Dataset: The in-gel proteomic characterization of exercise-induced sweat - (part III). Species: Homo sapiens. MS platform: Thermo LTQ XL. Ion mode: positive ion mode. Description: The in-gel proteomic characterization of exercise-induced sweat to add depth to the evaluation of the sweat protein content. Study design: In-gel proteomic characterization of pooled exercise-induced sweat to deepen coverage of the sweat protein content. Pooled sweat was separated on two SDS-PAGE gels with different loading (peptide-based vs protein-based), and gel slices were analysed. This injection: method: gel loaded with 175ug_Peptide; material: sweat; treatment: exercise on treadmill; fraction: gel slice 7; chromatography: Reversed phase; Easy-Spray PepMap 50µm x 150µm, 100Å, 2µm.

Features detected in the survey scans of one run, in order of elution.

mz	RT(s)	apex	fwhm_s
564.314	1975	5.9e3	65
387.235	1975	3.5e3	27
581.341	1978	9.8e3	45
418.278	1978	7.2e3	34
523.033	1978	5.1e3	58
1016.529	1978	4.1e3	14
1082.489	1982	4.4e3	22
547.012	1982	3.3e3	30
438.246	1982	2.4e3	20
822.411	1983	3.7e3	20
480.220	1985	5.9e3	12
1128.529	1985	4.1e3	49
417.017	1985	3.9e3	89
352.162	1985	2.5e3	10
470.188	1989	4.5e3	14
1083.498	1989	3.1e3	24
576.230	1992	3.4e3	81
902.484	1995	8.8e3	20
1194.515	1995	7.5e3	18
1193.513	1995	6.9e3	17
396.096	1995	3.1e3	113
1521.824	2002	3.1e3	67
1042.519	2027	1.1e4	33
389.182	2027	9.6e3	35
498.997	2027	9.1e3	121
487.011	2027	6.6e3	82
356.996	2027	3.6e3	60
534.974	2036	8.4e3	82
604.405	2036	5.9e3	48
533.966	2036	4.1e3	62
357.067	2036	2.9e3	78
483.025	2045	1.0e4	100
489.042	2045	9.4e3	88
476.007	2045	6.5e3	65
513.981	2045	4.4e3	56
580.991	2045	2.9e3	52
597.017	2053	1.0e4	65
519.001	2053	6.6e3	62
483.033	2053	4.9e3	62
488.019	2053	4.9e3	88
406.973	2053	3.3e3	56
543.041	2053	3.2e3	56
524.038	2053	2.6e3	65
354.980	2053	2.5e3	42
469.056	2062	6.1e3	62
465.064	2062	5.0e3	65
607.012	2062	4.1e3	54
514.988	2062	3.8e3	62
999.487	2062	2.9e3	79
512.992	2071	1.1e4	79
1012.605	2071	8.9e3	57
487.046	2071	2.7e3	39
388.963	2071	2.7e3	62
370.882	2073	2.1e3	39
618.336	2084	8.6e3	28
997.484	2084	5.1e3	39
1140.019	2092	9.3e3	54
491.188	2101	9.7e3	35
1348.695	2101	7.0e3	54
660.371	2101	6.1e3	45
1115.070	2110	6.6e3	63
367.173	2110	4.2e3	121
467.040	2146	3.9e3	63
620.400	2156	8.9e3	27
604.405	2156	7.3e3	45
360.028	2165	3.6e3	45
400.985	2183	4.7e3	587
357.286	2183	3.7e3	54
454.230	2183	3.5e3	129
862.471	2191	9.8e3	64
520.317	2191	8.5e3	26
361.025	2191	4.2e3	118
357.067	2191	4.0e3	90
385.129	2191	2.9e3	54
719.351	2200	4.5e3	74
440.990	2200	3.6e3	100
363.014	2200	3.3e3	90
394.936	2200	3.3e3	90
671.299	2200	2.9e3	54
1200.013	2218	8.9e3	56
867.926	2218	5.0e3	75
356.070	2228	4.5e3	587
480.008	2228	3.9e3	189
1147.542	2237	4.4e3	65
805.387	2246	8.4e3	92
775.871	2246	7.7e3	74
458.984	2246	6.6e3	266
1293.634	2246	6.6e3	74
575.282	2246	4.4e3	150
407.002	2246	2.8e3	56
711.341	2256	9.5e3	38
361.059	2256	3.4e3	89
443.011	2265	7.0e3	126
358.992	2265	5.6e3	387
1150.591	2265	5.2e3	38
444.209	2265	4.0e3	98
393.298	2265	4.0e3	241
373.029	2265	3.6e3	98
449.029	2275	5.6e3	341
461.022	2275	5.0e3	322
